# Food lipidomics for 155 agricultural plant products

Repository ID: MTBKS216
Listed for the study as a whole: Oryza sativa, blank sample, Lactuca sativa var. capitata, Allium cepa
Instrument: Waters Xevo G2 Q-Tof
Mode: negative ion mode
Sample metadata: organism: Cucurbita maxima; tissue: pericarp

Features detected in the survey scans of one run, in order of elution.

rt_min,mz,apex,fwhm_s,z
13.98,320.7218,3.3e2,4,-
13.98,146.9421,2.7e2,3,-
13.98,205.9452,2.0e2,1,-
13.99,134.0396,2.0e2,3,-
13.99,134.9859,2.0e2,2,-
13.99,187.8645,2.5e2,2,-
14.00,256.9583,3.0e2,2,-
14.00,278.7396,3.0e2,1,-
14.00,168.9088,2.6e2,3,-
14.01,109.0405,6.0e2,4,-
14.01,221.8434,1.9e2,3,-
14.01,106.0396,2.6e2,2,-
14.02,121.0421,2.2e2,2,-
14.02,143.8667,2.1e2,2,-
14.02,228.9828,3.7e2,1,-
14.02,234.7643,3.4e2,5,-
14.02,206.9740,2.8e2,2,-
14.02,210.9515,6.3e2,4,-
14.02,232.7655,5.2e2,2,-
14.03,252.9998,2.7e2,2,-
14.03,320.7148,3.5e2,2,-
14.03,276.7398,3.4e2,3,-
14.04,137.0076,2.5e2,6,-
14.04,203.9383,3.0e2,2,-
14.04,669.4639,2.9e2,3,-
14.05,136.8620,6.1e2,4,-
14.05,174.9591,1.9e2,3,-
14.06,230.7652,3.2e2,2,-
14.06,160.8413,3.0e2,2,-
14.07,189.8590,3.9e2,6,-
14.07,232.7630,3.4e2,2,-
14.08,256.9552,3.1e2,3,-
14.08,206.9740,2.9e2,2,-
14.08,162.8399,4.2e2,6,-
14.08,219.8498,2.3e2,3,-
14.08,671.4632,2.0e2,2,-
14.09,144.8814,3.0e2,3,-
14.09,693.4587,2.2e2,2,-
14.09,136.8616,6.3e2,3,-
14.10,320.7134,2.7e2,2,-
14.10,228.9834,2.6e2,2,-
14.10,324.7120,2.0e2,4,-
14.11,232.7658,3.7e2,5,-
14.11,253.0009,2.5e2,3,-
14.11,278.7433,3.0e2,3,-
14.11,169.8778,2.2e2,2,-
14.11,210.9476,4.8e2,2,-
14.11,178.9750,4.4e2,1,-
14.12,274.7429,1.8e2,2,-
14.12,320.7189,2.1e2,3,-
14.13,276.7444,3.6e2,2,-
14.13,168.8996,5.2e2,2,-
14.14,234.7590,5.2e2,3,-
14.14,203.9419,5.0e2,2,-
14.14,669.4443,2.8e2,2,-
14.14,141.8672,2.0e2,3,-
14.15,143.8689,5.5e2,2,-
14.16,174.9553,2.5e2,2,-
14.16,184.9223,2.4e2,5,-
14.16,256.9558,2.2e2,5,-
14.16,669.4613,2.1e2,3,-
14.16,341.0537,2.6e2,3,-
14.16,142.8835,2.5e2,1,-
14.16,219.8497,2.2e2,3,-
14.16,221.8376,3.1e2,2,-
14.16,671.4681,2.2e2,2,-
14.16,169.8801,2.0e2,2,-
14.17,166.9099,2.2e2,4,-
14.17,164.8359,2.0e2,3,-
14.18,210.9517,7.0e2,2,-
14.18,136.0528,2.0e2,3,-
14.18,219.8446,5.3e2,2,-
14.18,251.9993,1.9e2,1,-
14.19,205.9395,2.0e2,2,-
14.19,187.8617,5.4e2,5,-
14.19,137.0124,2.6e2,2,-
14.20,139.8989,2.1e2,2,-
14.20,230.7665,2.0e2,2,-
14.20,168.8882,1.9e2,2,-
14.20,214.8817,1.9e2,2,-
14.21,669.4513,3.9e2,4,-
14.21,142.8832,2.8e2,1,-
14.21,219.8424,2.4e2,2,-
14.21,228.9819,2.1e2,3,-
14.21,136.8655,3.4e2,2,-
14.21,184.9530,2.8e2,1,-
14.21,141.8680,2.1e2,2,-
14.21,184.9194,2.4e2,2,-
14.22,341.0493,3.9e2,2,-
14.22,320.7195,3.8e2,6,-
14.22,234.7650,3.2e2,2,-
14.22,146.9352,3.1e2,3,-
14.23,210.9547,4.9e2,3,-
14.23,232.7653,3.4e2,2,-
14.23,162.8397,5.7e2,3,-
14.23,102.9519,2.2e2,2,-
14.24,109.0409,7.1e2,4,-
14.24,146.9401,2.4e2,3,-
14.24,671.4527,3.2e2,2,-
14.24,123.0591,1.9e2,3,-
14.25,223.7998,3.6e2,2,-
14.26,187.8639,6.7e2,1,-
14.26,168.9042,4.2e2,2,-
14.26,205.9414,2.6e2,2,-
14.26,295.0397,2.1e2,2,-
14.26,276.7421,3.2e2,3,-
14.26,136.8662,3.1e2,2,-
14.26,189.8622,3.0e2,2,-
14.27,160.8470,3.9e2,2,-
14.27,691.4429,2.0e2,3,-
14.27,693.4543,3.0e2,2,-
14.27,256.9571,2.9e2,2,-
14.28,148.0537,5.4e2,2,-
14.28,232.7619,3.7e2,2,-
14.28,219.8452,2.4e2,3,-
14.28,143.8644,2.3e2,5,-
14.29,137.0080,5.4e2,1,-
14.29,178.9791,4.3e2,2,-
14.29,102.9482,3.2e2,2,-
14.29,187.8605,5.7e2,2,-
14.29,110.0371,2.2e2,2,-
14.30,168.9084,2.6e2,2,-
14.31,256.9595,2.1e2,3,-
14.31,166.9109,2.0e2,1,-
14.31,278.7359,1.9e2,2,-
14.31,189.8590,2.3e2,2,-
14.31,669.4513,6.6e2,2,-
14.31,210.9517,4.7e2,3,-
14.31,203.9353,3.7e2,1,-
14.31,219.8431,3.0e2,2,-
14.32,232.7682,5.2e2,4,-
14.32,102.9491,3.6e2,2,-
14.33,182.9237,6.8e2,2,-
14.33,141.8686,5.2e2,2,-
14.33,197.8088,3.3e2,1,-
14.33,276.7454,2.2e2,3,-
14.33,168.9046,3.0e2,1,-
14.33,670.4477,2.7e2,2,-
14.34,322.7177,3.2e2,2,-
14.34,137.0100,2.3e2,2,-
14.34,136.8638,4.6e2,2,-
14.34,106.0389,4.3e2,2,-
14.34,210.8972,3.5e2,2,-
14.35,278.7354,3.1e2,2,-
14.36,166.9070,3.0e2,2,-
14.36,134.9831,2.8e2,1,-
14.36,106.0422,2.1e2,3,-
14.36,187.8639,4.0e2,5,-
14.36,141.8689,2.4e2,2,-
14.37,206.9781,3.0e2,2,-
14.37,228.9819,2.9e2,1,-
14.37,230.7689,3.0e2,3,-
14.38,234.7646,2.7e2,3,-
14.38,203.9421,2.4e2,4,-
14.38,168.9061,2.8e2,2,-
14.38,318.7201,2.5e2,2,-
14.38,252.9949,2.0e2,3,-
14.39,142.8837,3.3e2,1,-
14.39,210.9482,7.4e2,5,-
14.40,137.0098,5.0e2,2,-
14.40,189.8601,2.9e2,3,-
14.41,669.4478,3.2e2,2,-
14.41,206.9727,2.9e2,3,-
14.41,136.8628,4.6e2,2,-
14.41,124.0523,2.0e2,1,-
14.43,203.9365,3.0e2,2,-
14.43,253.0055,2.6e2,2,-
14.43,182.8405,2.1e2,2,-
14.43,180.9013,2.6e2,2,-
14.43,141.8697,2.6e2,2,-
14.43,232.7651,3.4e2,4,-
14.44,230.7669,2.6e2,4,-
14.44,168.9065,2.2e2,4,-
14.45,189.8556,5.3e2,2,-
14.45,212.8982,2.0e2,4,-
14.45,691.4316,2.1e2,1,-
14.46,197.8088,2.3e2,2,-
14.47,189.8614,3.7e2,2,-
14.48,137.0101,4.4e2,2,-
